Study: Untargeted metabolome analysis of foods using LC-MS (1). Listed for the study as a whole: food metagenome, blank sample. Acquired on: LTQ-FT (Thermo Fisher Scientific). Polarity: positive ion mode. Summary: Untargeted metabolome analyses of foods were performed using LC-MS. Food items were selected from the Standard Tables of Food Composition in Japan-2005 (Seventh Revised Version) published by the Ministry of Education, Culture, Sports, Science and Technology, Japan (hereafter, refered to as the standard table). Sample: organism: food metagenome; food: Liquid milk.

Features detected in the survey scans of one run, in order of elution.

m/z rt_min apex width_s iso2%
280.993 9.28 3.7e4 6 -
267.013 9.36 7.0e4 11 -
424.948 9.39 3.0e4 11 -
690.526 9.41 6.9e4 9 -
613.805 9.41 6.4e4 6 -
789.169 9.41 4.6e4 6 -
789.154 9.41 3.5e4 14 -
424.934 9.41 2.9e4 12 -
539.932 9.41 2.8e4 9 -
394.591 9.44 3.4e4 9 -
538.934 9.46 4.3e4 11 -
425.952 9.46 3.7e4 11 -
257.977 9.46 3.0e4 11 -
197.040 9.46 3.0e4 31 -
537.934 9.49 5.6e4 18 -
789.125 9.49 5.4e4 6 -
552.395 9.49 4.1e4 17 -
460.336 9.49 3.4e4 22 -
424.955 9.49 3.0e4 28 -
613.757 9.51 1.0e5 7 -
690.473 9.51 9.3e4 7 -
266.016 9.51 8.0e4 9 -
423.954 9.51 6.3e4 18 -
552.384 9.51 6.2e4 10 -
439.932 9.51 5.9e4 22 -
424.911 9.51 4.9e4 9 -
538.935 9.51 3.5e4 13 -
267.013 9.54 8.9e4 13 -
789.149 9.56 8.8e4 14 -
266.016 9.56 7.9e4 16 17
552.414 9.56 7.3e4 19 -
424.935 9.56 6.2e4 17 -
502.195 9.56 5.0e4 16 -
839.159 9.56 4.8e4 26 -
425.952 9.56 3.9e4 7 -
151.035 9.56 3.7e4 22 -
554.913 9.56 2.8e4 17 -
467.926 9.56 2.6e4 13 -
843.093 9.59 1.3e5 23 -
613.794 9.59 1.1e5 20 -
562.950 9.59 9.7e4 25 -
612.644 9.59 9.3e4 25 -
562.070 9.59 9.1e4 25 -
1127.631 9.59 6.9e4 23 -
673.218 9.59 6.5e4 23 -
282.990 9.59 4.8e4 10 -
1125.867 9.59 4.6e4 25 -
1104.792 9.59 4.4e4 16 -
553.912 9.59 4.4e4 19 -
966.116 9.59 4.4e4 22 -
483.720 9.59 4.3e4 25 -
1353.991 9.59 4.1e4 19 -
242.000 9.59 4.0e4 26 -
518.835 9.59 4.0e4 25 -
841.121 9.59 3.7e4 20 -
482.099 9.59 3.7e4 23 -
502.183 9.59 3.5e4 17 -
561.631 9.59 3.2e4 25 -
562.510 9.59 3.1e4 20 -
520.713 9.59 3.0e4 22 -
368.271 9.59 2.8e4 16 -
690.515 9.61 1.0e5 10 -
517.715 9.61 9.0e4 25 -
677.019 9.61 8.5e4 25 -
967.416 9.61 8.2e4 25 -
959.673 9.61 7.8e4 25 -
516.971 9.61 7.3e4 25 -
1124.107 9.61 6.9e4 25 -
560.319 9.61 6.5e4 23 -
675.747 9.61 6.5e4 26 -
424.940 9.61 5.7e4 11 -
481.132 9.61 5.2e4 25 -
192.061 9.61 5.0e4 32 -
846.067 9.61 5.0e4 25 -
671.960 9.61 4.7e4 20 -
257.977 9.61 4.7e4 16 -
518.461 9.61 4.0e4 28 -
483.904 9.61 4.0e4 10 -
613.689 9.61 3.8e4 26 -
674.480 9.61 3.8e4 20 -
560.756 9.61 3.6e4 23 -
483.070 9.61 3.6e4 25 -
450.503 9.61 2.9e4 23 -
394.593 9.61 2.8e4 14 -
265.015 9.63 3.1e5 26 -
747.085 9.63 8.9e4 23 -
1120.605 9.63 8.0e4 25 -
748.640 9.63 7.9e4 22 -
561.193 9.63 6.6e4 25 -
563.832 9.63 6.3e4 23 -
1380.971 9.63 6.3e4 17 -
610.564 9.63 6.0e4 25 -
552.422 9.63 5.5e4 16 -
1122.353 9.63 5.5e4 23 -
920.668 9.63 4.9e4 13 -
213.017 9.63 4.2e4 20 -
410.950 9.63 4.2e4 7 -
1348.910 9.63 4.0e4 20 -
460.351 9.63 3.8e4 11 -
479.848 9.63 3.8e4 25 -
